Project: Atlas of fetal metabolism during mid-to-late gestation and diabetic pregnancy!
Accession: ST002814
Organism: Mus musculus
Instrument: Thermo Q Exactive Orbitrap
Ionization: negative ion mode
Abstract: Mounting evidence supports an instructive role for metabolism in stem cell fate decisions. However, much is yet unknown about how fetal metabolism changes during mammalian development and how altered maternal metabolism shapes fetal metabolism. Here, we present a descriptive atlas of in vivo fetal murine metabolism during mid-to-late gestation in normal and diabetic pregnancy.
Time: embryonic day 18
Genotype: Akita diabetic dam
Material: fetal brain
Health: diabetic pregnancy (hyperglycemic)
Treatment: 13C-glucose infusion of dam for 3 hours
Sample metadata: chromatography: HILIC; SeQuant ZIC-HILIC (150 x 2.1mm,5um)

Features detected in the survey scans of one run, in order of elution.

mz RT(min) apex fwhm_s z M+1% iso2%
310.3094 1.53 2.0e5 29 - - -
88.0609 1.53 2.0e5 29 - - -
555.2682 1.53 1.8e5 20 1 33 -
470.2533 1.53 1.5e5 21 - - -
267.0903 1.53 1.4e5 15 - - -
291.1222 1.53 1.3e5 32 - - -
271.2258 1.53 1.2e5 24 - - -
329.2460 1.53 1.1e5 14 - - -
384.3089 1.53 1.1e5 29 - - -
469.2454 1.53 1.1e5 24 - - -
182.9867 1.53 1.1e5 26 - - -
295.1215 1.53 1.0e5 18 - - -
183.0091 1.53 9.0e4 17 - - -
313.0766 1.53 8.6e4 20 - - -
326.1446 1.53 8.1e4 24 - - -
431.1338 1.53 7.9e4 32 - - -
225.1837 1.53 7.5e4 15 - - -
373.1666 1.53 7.5e4 29 - - -
421.2230 1.53 7.5e4 20 - - -
85.1701 1.53 6.8e4 29 - - -
343.1557 1.53 6.5e4 18 - - -
463.1622 1.53 6.5e4 21 - - -
776.5444 1.53 6.2e4 14 - - -
91.2424 1.53 5.0e4 17 - - -
87.8368 1.53 5.0e4 15 - - -
93.6182 1.53 4.8e4 23 - - -
269.2104 1.58 2.1e5 21 - - -
342.2447 1.58 2.0e5 23 1 34 -
326.2671 1.58 1.9e5 29 - - -
298.2363 1.58 1.7e5 26 - - -
248.0783 1.58 1.7e5 15 - - -
368.2599 1.58 1.5e5 20 - - -
299.2566 1.58 1.4e5 18 - - -
322.2360 1.58 1.2e5 27 - - -
524.2947 1.58 1.1e5 24 - - -
293.1748 1.58 1.1e5 24 - - -
716.5180 1.58 8.8e4 30 - - -
401.2876 1.58 8.7e4 24 - - -
838.5175 1.58 8.5e4 26 - - -
359.1422 1.58 8.3e4 21 - - -
241.1791 1.58 7.9e4 12 - - -
70.8156 1.58 7.6e4 23 - - -
323.1667 1.58 7.6e4 17 - - -
297.2776 1.58 6.7e4 26 - - -
88.0594 1.58 6.4e4 32 - - -
91.2868 1.58 6.3e4 26 - - -
251.1995 1.58 6.0e4 21 - - -
88.1711 1.58 4.8e4 20 - - -
778.5542 1.58 4.8e4 26 - - -
309.2773 1.58 4.7e4 17 - - -
84.9461 1.58 4.0e4 24 - - -
341.2414 1.63 2.1e5 21 - - -
239.0578 1.63 2.0e5 32 - - -
599.3161 1.63 2.0e5 24 1 31 -
329.2670 1.63 1.8e5 18 - - -
412.1858 1.63 1.8e5 18 - - -
340.2462 1.63 1.8e5 24 - - -
269.1376 1.63 1.5e5 21 - - -
255.1227 1.63 1.3e5 23 - - -
185.1161 1.63 1.2e5 33 - - -
336.3248 1.63 1.0e5 24 - - -
307.2735 1.63 9.9e4 15 - - -
227.1091 1.63 9.7e4 18 - - -
391.2458 1.63 9.5e4 26 - - -
323.2676 1.63 8.6e4 18 - - -
70.3165 1.63 8.3e4 18 - - -
290.2099 1.63 7.8e4 18 - - -
213.1474 1.63 7.7e4 18 - - -
568.2634 1.63 7.4e4 12 - - -
259.2439 1.63 7.3e4 21 - - -
313.2359 1.63 6.5e4 21 - - -
283.1359 1.63 6.4e4 23 - - -
770.5309 1.63 5.8e4 18 - - -
227.1516 1.63 5.6e4 15 - - -
421.1522 1.63 5.6e4 27 - - -
255.2870 1.63 5.5e4 15 - - -
255.1757 1.63 5.4e4 18 - - -
182.8962 1.63 4.6e4 24 - - -
280.3257 1.68 2.1e5 21 - - -
198.1842 1.68 2.0e5 18 - - -
500.2741 1.68 1.6e5 21 - - -
250.0736 1.68 1.4e5 15 - - -
265.1060 1.68 1.4e5 21 - - -
385.1627 1.68 1.4e5 15 - - -
211.1317 1.68 1.4e5 18 - - -
341.2779 1.68 1.3e5 29 - - -
278.1967 1.68 1.2e5 21 - - -
306.2050 1.68 1.0e5 15 - - -
763.5550 1.68 9.1e4 33 - - -
270.2058 1.68 8.4e4 18 - - -
99.0795 1.68 8.0e4 21 - - -
400.3035 1.68 8.0e4 24 - - -
197.1524 1.68 5.8e4 32 - - -
462.2961 1.68 4.8e4 21 - - -
436.2796 1.73 1.6e5 24 1 25 -
155.1055 1.73 1.4e5 21 - - -
182.9359 1.73 9.5e4 33 - - -
201.1475 1.73 6.1e4 15 - - -
256.1898 1.73 5.6e4 18 - - -
571.2837 1.73 5.2e4 12 - - -
